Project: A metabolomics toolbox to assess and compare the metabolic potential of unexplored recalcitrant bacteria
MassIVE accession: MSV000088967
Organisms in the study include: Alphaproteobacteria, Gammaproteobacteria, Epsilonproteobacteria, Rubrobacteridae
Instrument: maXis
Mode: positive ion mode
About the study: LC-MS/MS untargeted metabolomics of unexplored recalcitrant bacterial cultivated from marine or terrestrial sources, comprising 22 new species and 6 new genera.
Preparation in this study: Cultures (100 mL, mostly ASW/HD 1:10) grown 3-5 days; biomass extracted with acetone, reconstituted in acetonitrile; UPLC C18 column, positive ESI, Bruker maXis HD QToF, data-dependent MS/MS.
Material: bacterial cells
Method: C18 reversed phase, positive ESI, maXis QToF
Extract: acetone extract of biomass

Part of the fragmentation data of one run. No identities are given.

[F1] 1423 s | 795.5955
[795.5950,999]
[226.9519,50]

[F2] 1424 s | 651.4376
[651.4363,999]
[649.4449,21]
[242.9260,31]
[226.9515,38]
[90.9764,22]

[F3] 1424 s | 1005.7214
[1005.7204,999]
[226.9523,40]

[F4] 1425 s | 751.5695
[751.5692,999]
[304.9750,40]
[226.9509,45]

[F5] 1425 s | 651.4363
[651.4359,999]
[309.2800,14]
[265.9633,16]
[242.9240,13]
[227.2005,24]
[226.9520,25]

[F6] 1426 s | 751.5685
[751.5685,999]
[651.9377,42]
[651.4366,47]

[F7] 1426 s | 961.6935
[961.6949,999]
[265.9608,32]
[226.9515,42]
[129.9872,37]
[90.9766,53]

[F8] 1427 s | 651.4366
[651.4373,999]
[649.4495,11]
[309.2792,11]
[265.9618,10]
[242.9244,13]
[227.2003,17]
[226.9514,23]
[158.9642,12]
[90.9768,12]

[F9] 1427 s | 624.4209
[624.4213,999]
[284.9948,52]
[265.9619,31]
[226.9512,38]
[149.0183,48]

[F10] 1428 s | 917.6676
[917.6673,999]
[401.9395,50]
[265.9621,129]
[226.9514,62]
[129.9878,114]
[90.9766,80]

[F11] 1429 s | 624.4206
[624.4203,999]
[284.9932,61]
[226.9515,29]
[149.0189,39]

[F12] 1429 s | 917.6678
[917.6678,999]
[265.9628,83]
[226.9514,59]
[129.9879,95]
[90.9769,86]
[85.9980,42]

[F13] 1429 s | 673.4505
[673.4499,999]
[469.9256,28]
[401.9372,58]
[362.9275,39]
[265.9628,408]
[227.2016,29]
[226.9519,238]
[129.9881,141]
[90.9766,129]
[85.9974,34]

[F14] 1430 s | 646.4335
[646.4330,999]
[304.9735,102]
[265.9626,146]
[226.9521,50]
[129.9876,97]
[90.9768,45]

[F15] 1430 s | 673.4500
[673.4498,999]
[401.9362,58]
[362.9263,28]
[333.9503,17]
[266.9649,16]
[265.9629,275]
[227.2001,28]
[226.9518,154]
[158.9635,28]
[129.9874,93]
[90.9765,78]
[85.9975,32]

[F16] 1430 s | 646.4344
[646.4339,999]
[304.9732,82]
[265.9631,125]
[226.9522,38]
[129.9875,57]
[90.9761,36]
[85.9971,29]

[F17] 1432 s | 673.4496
[673.4488,999]
[401.9380,50]
[362.9266,19]
[333.9496,15]
[309.2786,15]
[265.9626,232]
[227.2029,28]
[226.9521,144]
[158.9642,19]
[129.9873,87]
[90.9767,72]
[85.9977,19]

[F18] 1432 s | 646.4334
[646.4338,999]
[304.9734,43]
[265.9627,84]
[226.9516,28]
[129.9876,40]

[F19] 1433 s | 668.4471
[668.4471,999]
[309.2798,43]
[226.9518,107]
[90.9768,50]

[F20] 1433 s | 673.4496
[673.4500,999]
[469.9253,22]
[401.9371,61]
[362.9286,26]
[265.9625,270]
[226.9517,165]
[158.9641,31]
[129.9874,107]
[90.9767,118]
[85.9976,25]

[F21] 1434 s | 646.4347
[646.4340,999]
[304.9747,53]
[265.9624,157]
[226.9512,47]
[129.9873,74]
[90.9774,40]
[85.9973,28]

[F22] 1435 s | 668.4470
[668.4474,999]
[362.9260,22]
[307.2647,23]
[226.9513,47]

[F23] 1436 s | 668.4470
[668.4467,999]
[226.9516,39]
[90.9772,23]

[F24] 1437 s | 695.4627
[695.4634,999]
[284.9941,26]
[227.2016,34]

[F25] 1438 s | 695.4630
[695.4626,999]
[309.2795,25]
[265.9631,19]
[227.2009,22]
[226.9518,35]
[149.0187,18]

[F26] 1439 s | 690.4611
[690.4601,999]
[309.2784,43]
[284.9943,45]
[265.9627,52]
[226.9517,90]
[149.0175,56]
[90.9765,71]

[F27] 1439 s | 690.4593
[690.4607,999]
[309.2794,26]
[307.2637,31]
[284.9933,27]
[265.9631,29]
[227.2006,31]
[226.9527,61]
[149.0183,33]
[90.9766,35]

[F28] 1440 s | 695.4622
[695.4619,999]
[227.2014,47]
[226.9513,33]

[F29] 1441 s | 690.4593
[690.4590,999]
[307.2619,31]
[284.9924,33]
[265.9626,41]
[226.9513,52]
[90.9768,34]

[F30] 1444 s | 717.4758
[717.4762,999]
[265.9611,44]
[226.9516,62]
